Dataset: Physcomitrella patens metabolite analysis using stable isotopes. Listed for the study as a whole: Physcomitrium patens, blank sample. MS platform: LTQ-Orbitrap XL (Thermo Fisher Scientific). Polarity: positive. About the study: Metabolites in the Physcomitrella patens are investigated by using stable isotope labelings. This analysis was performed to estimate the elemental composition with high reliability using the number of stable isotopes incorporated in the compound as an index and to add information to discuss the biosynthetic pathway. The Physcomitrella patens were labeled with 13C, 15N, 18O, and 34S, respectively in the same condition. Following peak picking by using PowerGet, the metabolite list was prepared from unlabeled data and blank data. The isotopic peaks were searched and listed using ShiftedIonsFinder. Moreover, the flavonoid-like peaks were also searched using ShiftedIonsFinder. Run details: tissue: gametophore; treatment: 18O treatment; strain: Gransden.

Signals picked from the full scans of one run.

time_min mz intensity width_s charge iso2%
43.50 851.479 2.9e4 13 1 -
43.54 558.364 6.4e4 13 1 -
43.54 689.426 5.8e4 13 1 -
43.54 527.373 5.8e4 13 1 -
43.54 523.327 5.2e4 13 1 -
43.59 287.237 4.2e4 15 1 -
43.63 750.524 3.6e4 131 - -
43.63 708.417 2.0e4 20 1 -
43.67 587.467 1.4e5 141 1 -
43.67 929.603 1.3e5 133 - -
43.67 534.364 1.0e5 13 1 15
43.67 499.327 8.9e4 13 1 10
43.67 713.426 5.9e4 13 1 17
43.67 847.595 3.8e4 151 - -
43.67 355.284 3.4e4 13 1 -
43.67 640.448 2.9e4 13 1 -
43.67 638.443 2.6e4 13 - -
43.67 517.337 2.5e4 10 - -
43.67 663.499 2.2e4 141 - -
43.67 340.357 2.2e4 13 - -
43.71 849.602 2.4e4 149 - -
43.75 846.592 4.0e4 136 - -
43.80 978.616 2.1e4 86 1 -
43.84 464.130 6.6e4 538 - -
43.84 842.578 2.9e4 149 - -
43.84 664.502 2.0e4 151 - -
43.88 933.555 2.4e4 114 - -
43.88 422.173 2.0e4 13 - -
43.92 886.517 4.8e4 15 1 22
43.92 450.204 4.1e4 13 - -
43.92 527.374 3.5e4 15 1 -
43.92 689.426 2.8e4 15 1 -
43.92 279.159 2.6e4 15 - -
43.92 638.443 2.5e4 13 1 105
44.01 822.485 2.5e4 18 1 -
44.05 400.379 8.2e4 10 1 -
44.05 558.364 6.8e4 12 1 -
44.05 843.582 4.1e4 144 - -
44.05 845.588 4.0e4 158 - -
44.05 844.585 3.9e4 141 - -
44.05 848.598 3.4e4 141 - -
44.05 850.605 2.1e4 116 1 -
44.05 301.216 2.0e4 15 - -
44.09 379.284 2.7e4 12 - -
44.09 541.337 2.4e4 12 - -
44.13 280.264 2.2e4 25 - -
44.17 414.228 5.2e4 12 1 -
44.17 708.417 4.7e4 20 1 -
44.17 386.196 3.3e4 12 - -
44.21 676.427 2.1e4 12 1 -
44.33 534.364 3.8e4 15 1 -
44.41 852.539 5.3e4 45 - -
44.41 312.363 4.5e4 12 1 -
44.46 853.536 5.5e4 42 1 14
44.62 223.064 7.1e4 23 - -
44.67 842.511 7.7e4 13 1 32
44.67 825.485 5.9e4 13 1 31
44.79 708.417 4.4e4 46 1 17
44.79 373.253 3.5e4 13 - -
44.79 969.683 3.1e4 121 - -
44.79 393.267 2.6e4 13 - -
44.79 552.330 2.2e4 15 1 -
44.83 391.263 4.9e4 13 1 -
44.83 584.424 4.4e4 74 - -
44.83 660.490 3.9e4 12 1 -
45.00 779.567 8.1e4 109 - -
45.00 570.473 3.0e4 12 - -
45.00 625.541 2.9e4 99 - -
45.04 621.528 1.3e5 116 - -
45.04 943.626 4.3e4 109 - -
45.04 764.567 2.5e4 109 - -
45.04 787.594 2.3e4 99 - -
45.04 968.619 2.2e4 126 - -
45.08 620.524 1.5e5 114 - -
45.08 782.577 9.9e4 106 - -
45.08 622.531 9.8e4 106 - -
45.08 780.570 9.1e4 114 - -
45.08 623.534 7.3e4 106 1 -
45.08 616.463 6.3e4 13 1 -
45.08 762.560 2.6e4 89 - -
45.08 761.557 2.0e4 106 - -
45.12 781.574 9.4e4 104 - -
45.12 783.581 8.5e4 116 1 63
45.12 942.623 4.4e4 106 - -
45.12 944.630 4.3e4 119 - -
45.12 440.358 4.1e4 20 1 -
45.12 585.427 2.2e4 59 1 -
45.12 600.507 2.1e4 106 - -
45.17 582.208 6.0e4 663 1 -
45.17 945.633 4.7e4 104 1 -
45.17 712.476 3.3e4 13 - -
45.17 965.609 2.7e4 106 1 96
45.17 964.606 2.3e4 116 - -
45.21 941.619 3.1e4 106 - -
45.21 763.563 2.4e4 101 - -
45.21 970.687 2.3e4 109 - -
45.21 765.570 2.1e4 116 - -
45.21 626.544 2.1e4 101 - -
45.30 572.437 9.5e4 13 1 -
45.34 445.120 7.7e4 783 1 -
45.34 766.573 2.1e4 89 - -
45.39 658.416 2.7e4 16 1 -
45.39 327.078 2.3e4 13 - -
45.52 528.411 1.4e5 16 1 -
45.52 756.561 4.7e4 150 - -
45.52 511.384 2.2e4 10 - -
45.52 618.429 2.1e4 18 - -
45.56 934.637 1.0e5 149 - -
45.56 933.634 8.6e4 152 - -
45.56 312.230 4.8e4 13 - -
45.56 758.568 4.7e4 140 - -
45.56 410.399 3.6e4 10 - -
45.60 937.648 1.6e5 154 - -
45.60 936.644 1.6e5 147 - -
45.60 935.641 1.4e5 152 - -
45.60 932.631 8.1e4 126 - -
45.60 592.502 6.6e4 145 - -
45.60 912.532 6.2e4 13 1 22
45.60 591.499 5.9e4 143 - -
45.60 757.565 5.5e4 123 - -
45.60 223.988 4.2e4 766 - -
45.60 553.389 3.6e4 13 1 -
45.60 754.555 3.6e4 131 - -
45.60 715.442 3.5e4 13 1 -
45.60 753.551 3.1e4 116 - -
45.60 111.020 2.6e4 749 - -
45.60 918.614 2.5e4 106 - -
45.60 920.621 2.4e4 140 - -
45.60 297.242 2.3e4 21 - -
45.60 354.240 2.2e4 13 - -
45.65 708.417 5.0e4 18 1 -
45.65 597.519 4.6e4 156 - -
45.65 755.558 3.8e4 136 - -
45.78 467.358 3.0e4 13 - -
45.82 588.382 7.6e4 45 - -
45.82 1099.806 3.5e4 10 1 -
45.86 518.340 1.1e5 48 1 -
45.86 574.366 1.1e5 45 - -
45.86 577.413 5.3e4 53 - -
45.86 571.366 3.4e4 48 1 -
45.86 874.516 3.3e4 18 1 29
45.90 316.285 5.4e4 15 1 -
45.90 919.618 2.5e4 126 - -
45.94 853.495 9.2e4 15 1 24
45.94 893.487 3.6e4 15 1 24
45.94 871.505 3.1e4 13 1 -
45.94 468.390 2.9e4 13 - -
45.94 589.385 2.8e4 45 - -
45.94 850.516 2.7e4 20 1 -
45.99 423.332 5.4e4 13 - -
45.99 534.362 5.2e4 48 - -
45.99 912.532 4.5e4 13 1 32
45.99 575.369 3.6e4 53 1 -
45.99 553.389 3.2e4 13 1 -
45.99 715.442 2.3e4 13 - -
45.99 877.495 2.0e4 13 - -
46.03 618.428 1.6e5 12 1 -
46.03 624.441 8.2e4 15 1 41
46.03 601.426 4.8e4 18 1 73
46.03 585.419 3.4e4 15 1 48
46.03 605.434 2.3e4 12 - -
46.07 608.392 8.4e4 17 1 -
46.07 452.322 6.3e4 12 - -
46.07 560.387 3.4e4 53 - -
46.07 584.417 2.7e4 22 - -
46.07 760.575 2.4e4 140 1 -
46.07 480.353 2.3e4 12 - -
46.15 401.287 2.2e4 10 - -
46.19 379.305 1.0e5 15 1 -
46.19 424.363 7.1e4 15 1 -
46.19 943.668 2.6e4 151 - -
46.19 410.348 2.4e4 12 - -
46.23 954.615 1.6e5 50 1 20
46.23 613.483 1.2e5 50 - -
46.23 595.512 7.4e4 156 - -
46.23 596.515 6.4e4 147 - -
46.23 775.536 5.2e4 45 - -
46.23 598.522 3.7e4 133 1 -
46.23 759.572 3.3e4 140 - -
46.23 650.403 3.0e4 15 - -
46.23 600.419 2.1e4 22 - -
46.23 938.591 2.0e4 52 1 -
46.28 938.651 1.3e5 154 - -
46.28 921.624 2.1e4 128 - -
46.36 940.658 8.0e4 149 1 45
46.36 850.516 3.0e4 17 - -
46.36 937.588 2.7e4 57 - -
46.36 676.427 2.3e4 12 - -
46.40 380.337 1.1e5 15 1 -
46.40 593.505 8.5e4 150 - -
46.40 366.321 2.6e4 12 - -
46.40 357.261 2.0e4 12 - -
46.48 939.654 1.1e5 144 - -
46.48 327.232 3.2e4 12 - -
46.48 888.532 2.7e4 10 1 -
46.48 698.439 2.2e4 29 1 -
46.52 308.280 6.8e4 15 1 -
46.52 291.253 5.6e4 15 - -
46.52 336.311 3.4e4 15 - -
46.56 510.364 2.0e4 15 - -
